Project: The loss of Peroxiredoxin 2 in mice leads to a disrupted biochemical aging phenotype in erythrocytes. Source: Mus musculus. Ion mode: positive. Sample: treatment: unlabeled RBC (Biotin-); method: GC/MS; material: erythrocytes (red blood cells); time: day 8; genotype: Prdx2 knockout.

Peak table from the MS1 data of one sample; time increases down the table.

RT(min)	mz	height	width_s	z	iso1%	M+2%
14.97	176.8	1.0e5	2	-	-	-
14.97	103.1	8.5e4	1	-	-	-
14.98	338.0	7.2e4	1	-	-	-
15.00	117.1	1.3e5	5	-	-	-
15.00	129.0	1.3e5	2	-	-	-
15.00	264.6	1.2e5	1	-	-	-
15.00	105.1	1.1e5	2	-	-	-
15.00	340.2	1.1e5	1	-	-	-
15.00	96.9	1.0e5	4	-	-	-
15.00	223.3	9.0e4	2	-	-	-
15.00	202.6	8.0e4	1	-	-	-
15.00	344.1	6.6e4	2	-	-	-
15.00	163.0	7.7e4	4	-	-	-
15.00	255.1	6.6e4	1	-	-	-
15.00	145.3	1.6e5	1	-	-	-
15.00	121.1	1.3e5	2	-	-	-
15.00	57.2	1.1e5	1	-	-	-
15.00	129.5	1.0e5	1	-	-	-
15.00	93.0	9.7e4	2	-	-	-
15.00	116.6	7.4e4	4	-	-	-
15.00	382.5	7.2e4	2	-	-	-
15.00	97.3	7.2e4	2	-	-	-
15.00	120.2	7.0e4	1	-	-	-
15.01	148.1	1.8e5	3	-	-	-
15.01	326.1	1.3e5	10	-	-	-
15.01	266.1	1.2e5	2	-	-	-
15.01	203.2	9.9e4	2	-	-	-
15.01	190.2	9.3e4	6	-	-	-
15.01	134.1	7.5e4	3	-	-	-
15.02	91.0	9.4e4	5	-	-	-
15.03	431.1	1.0e5	2	-	-	-
15.03	179.2	8.8e4	2	-	-	-
15.03	144.8	6.9e4	3	-	-	-
15.04	132.3	9.4e4	2	-	-	-
15.04	219.1	8.5e4	6	-	-	-
15.04	222.1	1.0e5	2	-	-	-
15.05	71.2	1.2e5	5	-	-	-
15.05	280.3	1.9e5	3	-	-	-
15.05	353.5	7.5e4	1	-	-	-
15.05	356.7	7.2e4	1	-	-	-
15.05	249.1	1.1e5	5	-	-	-
15.05	328.2	8.9e4	3	-	-	-
15.06	279.9	8.7e4	2	-	-	-
15.06	239.1	7.7e4	2	-	-	-
15.06	124.9	6.8e4	2	-	-	-
15.06	416.2	6.6e4	4	-	-	-
15.07	265.1	1.9e5	16	-	-	-
15.07	205.9	2.8e5	3	-	-	-
15.07	204.2	1.2e5	5	-	-	-
15.07	145.2	9.4e4	3	-	-	-
15.07	165.1	7.8e4	1	-	-	-
15.07	339.0	7.7e4	1	-	-	-
15.07	269.1	7.6e4	4	-	-	-
15.07	278.6	7.3e4	2	-	-	-
15.08	254.1	7.1e4	2	-	-	-
15.08	190.7	3.1e5	2	-	-	-
15.08	176.1	7.1e4	2	-	-	-
15.09	489.4	7.6e4	1	1	43	-
15.10	210.1	9.5e4	2	-	-	-
15.10	66.1	7.0e4	1	-	-	-
15.10	149.1	1.4e5	3	-	-	-
15.10	329.0	7.8e4	1	-	-	-
15.10	145.6	7.2e4	2	-	-	-
15.10	354.8	1.5e5	2	-	-	-
15.10	117.1	1.3e5	8	-	-	-
15.10	189.4	8.5e4	2	-	-	-
15.10	178.2	7.3e4	2	-	-	-
15.10	134.6	7.0e4	1	-	-	-
15.12	72.0	2.0e5	4	-	-	-
15.12	103.2	6.8e4	3	-	-	-
15.12	430.1	1.2e5	5	-	-	-
15.12	204.5	1.1e5	1	-	-	-
15.12	95.1	1.0e5	3	-	-	-
15.12	165.2	7.0e4	2	-	-	-
15.12	430.9	6.9e4	4	-	-	-
15.13	177.1	1.5e5	6	-	-	-
15.13	129.2	8.9e4	6	-	-	-
15.13	71.2	7.3e4	2	-	-	-
15.13	236.9	7.1e4	1	-	-	-
15.13	324.6	1.5e5	2	-	-	-
15.13	190.3	1.0e5	3	-	-	-
15.13	131.0	9.1e4	1	-	-	-
15.13	264.6	9.1e4	3	-	-	-
15.14	284.2	8.3e4	4	-	-	-
15.14	89.1	8.5e4	2	-	-	-
15.15	204.6	1.3e5	3	-	-	-
15.15	97.0	1.3e5	2	-	-	-
15.15	134.0	7.9e4	10	-	-	-
15.15	120.9	7.7e4	1	-	-	-
15.15	294.7	7.3e4	1	-	-	-
15.15	145.4	7.7e4	5	-	-	-
15.15	416.1	7.2e4	2	-	-	-
15.16	95.5	1.2e5	2	-	-	-
15.16	328.0	1.0e5	3	-	-	-
15.16	279.1	9.5e4	6	-	-	-
15.16	162.6	8.1e4	4	-	-	-
15.16	163.0	7.4e4	6	-	-	-
15.16	295.2	6.9e4	2	-	-	-
15.16	206.0	2.9e5	3	-	-	-
15.16	119.1	1.2e5	6	-	-	-
